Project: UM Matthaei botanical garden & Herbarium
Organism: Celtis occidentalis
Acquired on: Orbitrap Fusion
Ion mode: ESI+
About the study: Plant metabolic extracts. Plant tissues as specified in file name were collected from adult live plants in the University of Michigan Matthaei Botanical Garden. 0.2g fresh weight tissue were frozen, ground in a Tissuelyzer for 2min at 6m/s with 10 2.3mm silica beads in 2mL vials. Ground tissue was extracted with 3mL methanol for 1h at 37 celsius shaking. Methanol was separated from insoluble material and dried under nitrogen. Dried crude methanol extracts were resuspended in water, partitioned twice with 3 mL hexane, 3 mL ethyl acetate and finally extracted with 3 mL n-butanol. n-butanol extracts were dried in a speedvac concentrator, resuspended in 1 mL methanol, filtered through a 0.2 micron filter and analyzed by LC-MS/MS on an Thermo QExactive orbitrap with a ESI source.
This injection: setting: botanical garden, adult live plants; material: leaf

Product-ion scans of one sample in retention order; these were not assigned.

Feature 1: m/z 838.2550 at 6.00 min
strong (>30%): 325.0700 427.1013
medium (5-30%): 295.0591 349.0692 379.0806 409.0914 445.1126 721.1925 747.5781
weak (<5%): 283.0597

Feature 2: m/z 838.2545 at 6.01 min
strong (>30%): 325.0701 427.1019
medium (5-30%): 106.9021 295.0598 349.0699 379.0821 391.0818 409.0921 445.1141 511.1002 721.1935 747.5710
weak (<5%): 91.9446

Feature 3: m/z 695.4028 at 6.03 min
strong (>30%): 367.1784
medium (5-30%): 385.1884 695.4053

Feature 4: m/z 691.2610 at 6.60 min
strong (>30%): 691.2593
medium (5-30%): 600.2261 660.2374 670.5296 673.2538
weak (<5%): 89.9407 91.9245 177.8952 197.8663 319.9196 382.2271 497.2351 659.2321

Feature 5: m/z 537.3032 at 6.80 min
strong (>30%): 537.3023
medium (5-30%): 263.1965 297.0939 299.1096
weak (<5%): 93.0424 93.0704 144.9049 280.0539 299.0606 300.0604 333.1964 335.4109

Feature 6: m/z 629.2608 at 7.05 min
strong (>30%): 457.1615 489.1883
medium (5-30%): 323.1018 335.3956 429.1645 444.1906 456.1534 458.1705 488.1811 490.1974 529.1055 622.3663 629.2526
weak (<5%): 106.0930 259.0139 467.7946

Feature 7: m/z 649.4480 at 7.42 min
strong (>30%): 177.0880 193.1193 207.0984 223.1296 253.1400
medium (5-30%): 131.1064 269.1713 283.1516 299.1823
weak (<5%): 369.2220

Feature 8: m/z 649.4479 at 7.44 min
strong (>30%): 177.0880 193.1193 207.0985 223.1297 253.1401
medium (5-30%): 131.1068 269.1719 299.1819 369.2228
weak (<5%): 59.0498

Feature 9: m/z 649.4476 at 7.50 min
strong (>30%): 177.0879 193.1192 207.0983 223.1296 253.1400
medium (5-30%): 131.1065 269.1711 299.1816
weak (<5%): 369.2247

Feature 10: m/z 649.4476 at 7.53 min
strong (>30%): 177.0880 193.1192 207.0984 223.1297 253.1400
medium (5-30%): 269.1714 299.1812 369.2233
weak (<5%): 131.1067

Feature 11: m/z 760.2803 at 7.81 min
strong (>30%): 184.0729 716.2907
medium (5-30%): 185.0765 516.2360 517.2435 544.2312 545.2385 571.4706 688.2963
weak (<5%): 543.2231 760.2830

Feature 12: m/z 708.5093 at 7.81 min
strong (>30%): 495.2649 551.3272 607.3898 663.4520
medium (5-30%): 439.2027

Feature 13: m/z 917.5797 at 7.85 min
strong (>30%): 551.2667 552.2771 565.2437 579.2612 607.2540 639.2798 885.5491 917.5739
medium (5-30%): 503.2435 517.2225 521.2537 547.2352 580.2689 595.2501 606.2462 621.2341 638.2688 799.5497 830.5666 858.5532 899.5297
weak (<5%): 520.2433 535.2335 561.2049

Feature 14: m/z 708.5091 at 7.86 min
strong (>30%): 495.2646 551.3272 607.3896 663.4520
medium (5-30%): 439.2028

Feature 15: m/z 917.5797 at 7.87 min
strong (>30%): 551.2661 552.2770 565.2440 579.2608 607.2540 639.2800 885.5505 917.5734
medium (5-30%): 480.2523 503.2433 517.2220 521.2537 547.2317 580.2709 606.2470 621.2328 638.2723 799.5528 830.5692 858.5620 899.5294
weak (<5%): 520.2470 535.2286 561.2108 595.2490

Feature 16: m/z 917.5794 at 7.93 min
strong (>30%): 551.2661 552.2763 565.2441 579.2606 607.2537 639.2804 885.5499 917.5726
medium (5-30%): 480.2557 503.2434 517.2200 521.2522 547.2332 580.2728 606.2457 621.2343 638.2740 799.5472 830.5606 858.5640 899.5361
weak (<5%): 535.2313 561.2061 595.2518

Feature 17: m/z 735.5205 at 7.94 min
strong (>30%): 177.0879 193.1192 223.1297
medium (5-30%): 131.1065 184.0729 207.0984 239.1606 253.1401 269.1714
weak (<5%): 59.0498

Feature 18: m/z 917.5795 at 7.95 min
strong (>30%): 551.2661 552.2768 565.2437 579.2603 607.2546 639.2804 885.5508 917.5732
medium (5-30%): 503.2438 517.2241 521.2534 547.2321 580.2705 606.2462 621.2349 799.5506 830.5680 899.5346
weak (<5%): 480.2508 595.2536 638.2720 858.5529

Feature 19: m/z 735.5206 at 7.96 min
strong (>30%): 177.0879 193.1192 223.1296
medium (5-30%): 131.1064 184.0730 207.0984 239.1607 253.1400 269.1714
weak (<5%): 59.0498

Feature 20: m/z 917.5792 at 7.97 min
strong (>30%): 551.2656 552.2762 565.2434 579.2607 607.2543 639.2806 885.5498 917.5740
medium (5-30%): 503.2430 517.2242 521.2542 547.2341 580.2691 606.2468 621.2397 638.2748 799.5483 830.5666 858.5578 899.5209
weak (<5%): 480.2488 595.2571 611.2476

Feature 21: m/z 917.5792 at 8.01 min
strong (>30%): 551.2653 552.2758 565.2433 579.2607 607.2536 639.2803 885.5504 917.5731
medium (5-30%): 503.2440 517.2215 521.2534 547.2338 580.2668 606.2454 621.2371 638.2737 799.5455 830.5677 858.5584 899.5370
weak (<5%): 480.2491 520.2469

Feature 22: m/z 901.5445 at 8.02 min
strong (>30%): 563.2271 605.2378 623.2479 901.5424
medium (5-30%): 529.2220 545.2170 547.2324 589.2435 591.2197 607.2534 622.2391 873.5490 883.5329
weak (<5%): 573.2117 841.5216

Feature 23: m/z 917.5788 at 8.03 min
strong (>30%): 551.2656 552.2756 565.2433 579.2601 607.2541 639.2803 885.5496 917.5739
medium (5-30%): 503.2421 517.2216 520.2443 521.2538 547.2331 580.2682 606.2459 621.2343 638.2715 799.5477 830.5693 858.5608 899.5389
weak (<5%): 480.2530

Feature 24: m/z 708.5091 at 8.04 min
strong (>30%): 495.2646 551.3271 607.3893 663.4518
medium (5-30%): 439.2021

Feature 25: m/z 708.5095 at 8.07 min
strong (>30%): 495.2646 551.3268 607.3896 663.4517
medium (5-30%): 439.2019

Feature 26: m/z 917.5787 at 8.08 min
strong (>30%): 551.2653 552.2751 565.2432 579.2601 607.2538 639.2804 885.5509 917.5733
medium (5-30%): 480.2506 503.2428 521.2527 547.2354 580.2699 606.2459 621.2437 638.2688 799.5471 830.5681 858.5613 899.5370
weak (<5%): 517.2227 520.2466

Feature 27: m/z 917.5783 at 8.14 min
strong (>30%): 551.2654 552.2756 565.2440 579.2607 607.2537 639.2806 885.5504 917.5743
medium (5-30%): 503.2433 521.2531 547.2325 580.2686 606.2466 621.2376 799.5511 830.5702 858.5603
weak (<5%): 480.2500 638.2703

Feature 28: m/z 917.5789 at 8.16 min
strong (>30%): 551.2653 552.2751 565.2432 579.2599 607.2537 639.2806 885.5490 917.5743
medium (5-30%): 503.2432 521.2565 547.2305 580.2676 606.2466 621.2405 638.2811 799.5482 858.5571
weak (<5%): 480.2512 517.2221 520.2463 830.5706 899.5304

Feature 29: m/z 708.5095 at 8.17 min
strong (>30%): 495.2648 551.3273 607.3898 663.4520
medium (5-30%): 439.2030

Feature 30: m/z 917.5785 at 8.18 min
strong (>30%): 551.2652 552.2745 565.2440 579.2603 607.2538 639.2806 885.5504 917.5738
medium (5-30%): 503.2431 517.2209 520.2455 521.2529 547.2325 580.2690 606.2454 621.2397 799.5519 830.5688 858.5637
weak (<5%): 480.2509 638.2740 899.5249

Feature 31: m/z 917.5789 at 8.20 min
strong (>30%): 551.2652 552.2750 565.2434 579.2602 607.2545 639.2805 885.5498 917.5738
medium (5-30%): 503.2430 521.2534 547.2326 580.2673 606.2443 621.2383 638.2682 799.5529 830.5657 858.5615
weak (<5%): 480.2528 517.2197 520.2466 899.5375

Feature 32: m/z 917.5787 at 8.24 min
strong (>30%): 551.2656 552.2754 565.2437 579.2601 607.2541 639.2809 885.5495 917.5727
medium (5-30%): 503.2436 521.2535 547.2330 580.2683 606.2449 621.2367 799.5496 830.5680 858.5587
weak (<5%): 520.2429 638.2675

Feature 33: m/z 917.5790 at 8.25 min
strong (>30%): 551.2646 552.2747 565.2430 579.2605 607.2537 639.2806 885.5504 917.5726
medium (5-30%): 480.2502 503.2429 521.2538 547.2319 580.2672 606.2465 621.2355 799.5513 830.5685 858.5545
weak (<5%): 517.2188 638.2752

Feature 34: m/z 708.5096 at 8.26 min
strong (>30%): 495.2647 551.3271 607.3896 663.4523
medium (5-30%): 439.2026

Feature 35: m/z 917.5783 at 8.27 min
strong (>30%): 551.2648 552.2744 565.2435 579.2600 607.2542 639.2805 885.5503 917.5732
medium (5-30%): 503.2433 521.2534 547.2343 580.2691 606.2452 621.2375 638.2719 799.5509 830.5713 858.5608
weak (<5%): 517.2228

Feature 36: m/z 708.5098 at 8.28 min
strong (>30%): 495.2647 551.3273 607.3898 663.4521
medium (5-30%): 439.2021

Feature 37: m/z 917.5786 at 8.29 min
strong (>30%): 551.2650 552.2740 565.2437 579.2602 607.2544 639.2805 885.5499 917.5725
medium (5-30%): 503.2432 521.2542 547.2329 580.2672 606.2453 621.2532 799.5535 830.5663 858.5660
weak (<5%): 480.2503 517.2203 638.2722 899.5301

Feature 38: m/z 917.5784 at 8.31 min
strong (>30%): 551.2648 552.2751 565.2434 579.2599 607.2541 639.2805 885.5498 917.5729
medium (5-30%): 503.2431 520.2479 521.2537 547.2341 580.2675 606.2457 621.2411 638.2772 799.5503 830.5677 858.5605
weak (<5%): 480.2534 517.2200 899.5276

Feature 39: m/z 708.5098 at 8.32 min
strong (>30%): 495.2648 551.3273 607.3899 663.4520
medium (5-30%): 439.2019

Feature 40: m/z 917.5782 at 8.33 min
strong (>30%): 551.2653 552.2750 565.2435 579.2602 607.2542 639.2806 885.5502 917.5728
medium (5-30%): 503.2431 521.2538 547.2342 580.2670 606.2455 621.2424 638.2749 799.5511 830.5687 858.5603
weak (<5%): 480.2524
